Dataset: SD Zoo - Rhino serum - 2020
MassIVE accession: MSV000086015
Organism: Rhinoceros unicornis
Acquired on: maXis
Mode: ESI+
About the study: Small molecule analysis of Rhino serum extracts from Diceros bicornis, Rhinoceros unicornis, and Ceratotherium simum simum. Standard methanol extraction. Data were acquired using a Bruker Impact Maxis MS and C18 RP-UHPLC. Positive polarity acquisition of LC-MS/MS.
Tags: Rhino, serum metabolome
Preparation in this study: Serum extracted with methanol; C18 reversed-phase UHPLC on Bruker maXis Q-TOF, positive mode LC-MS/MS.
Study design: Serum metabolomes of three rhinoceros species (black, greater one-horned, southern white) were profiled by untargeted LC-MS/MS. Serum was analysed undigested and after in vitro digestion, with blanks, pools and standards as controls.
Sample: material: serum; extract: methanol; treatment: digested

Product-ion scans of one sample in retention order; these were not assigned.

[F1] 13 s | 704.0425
214.9160 5
582.0193 5
602.0192 15
603.0180 3
644.0101 100
645.0102 19
685.9714 6

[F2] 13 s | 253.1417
84.9602 41
112.9228 5
130.9318 9
136.9317 5
140.9166 37
148.9412 4
154.9409 13
158.9272 100
160.9236 4
176.9380 56
186.9240 21
194.9453 25
204.9315 8
212.9611 5
214.9165 16
222.9426 11
228.9774 5
232.9282 13
250.9365 13

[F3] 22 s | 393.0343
110.9747 4
138.9719 10
156.9808 100
157.9842 3
158.9801 2
172.9510 2
174.9914 94
175.9952 7
176.9946 2
193.0017 76
194.0043 3
211.0115 12
232.9729 2
275.0085 22
276.0131 2
293.0176 11

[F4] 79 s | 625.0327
393.9707 3
475.9932 3
477.9897 6
540.0051 11
558.0171 4
622.0289 100
623.0316 19

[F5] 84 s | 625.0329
393.9706 3
455.9872 2
475.9943 2
477.9903 5
540.0063 12
558.0172 4
622.0287 100
623.0324 19

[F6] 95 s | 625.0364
393.9713 3
455.9875 2
475.9933 3
477.9895 5
540.0065 12
541.0082 2
558.0167 5
622.0283 100
623.0316 19

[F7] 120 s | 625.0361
393.9714 3
455.9868 2
475.9946 3
477.9896 4
540.0064 12
558.0165 4
622.0286 100
623.0318 18

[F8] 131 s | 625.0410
393.9712 2
455.9869 2
475.9943 2
477.9891 4
540.0060 12
558.0166 4
622.0287 100
623.0323 18

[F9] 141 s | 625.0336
393.9698 3
455.9861 2
475.9942 2
477.9895 5
540.0066 12
558.0166 4
622.0286 100
623.0308 19

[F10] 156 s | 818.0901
197.0681 100
198.0721 15
215.0808 3
644.0131 14

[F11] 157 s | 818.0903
197.0688 100
198.0717 18
215.0786 4
644.0102 10

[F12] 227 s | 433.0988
123.0389 3
133.0755 12
144.0812 3
146.0879 3
163.0341 4
165.0453 3
177.0486 8
187.0858 12
188.0926 3
189.1035 6
191.0634 3
203.0638 14
221.0746 100
222.0758 15
223.0699 3
269.0543 4
351.1272 15
352.1297 4
353.1411 22
354.1471 4
373.1258 3
433.1011 3
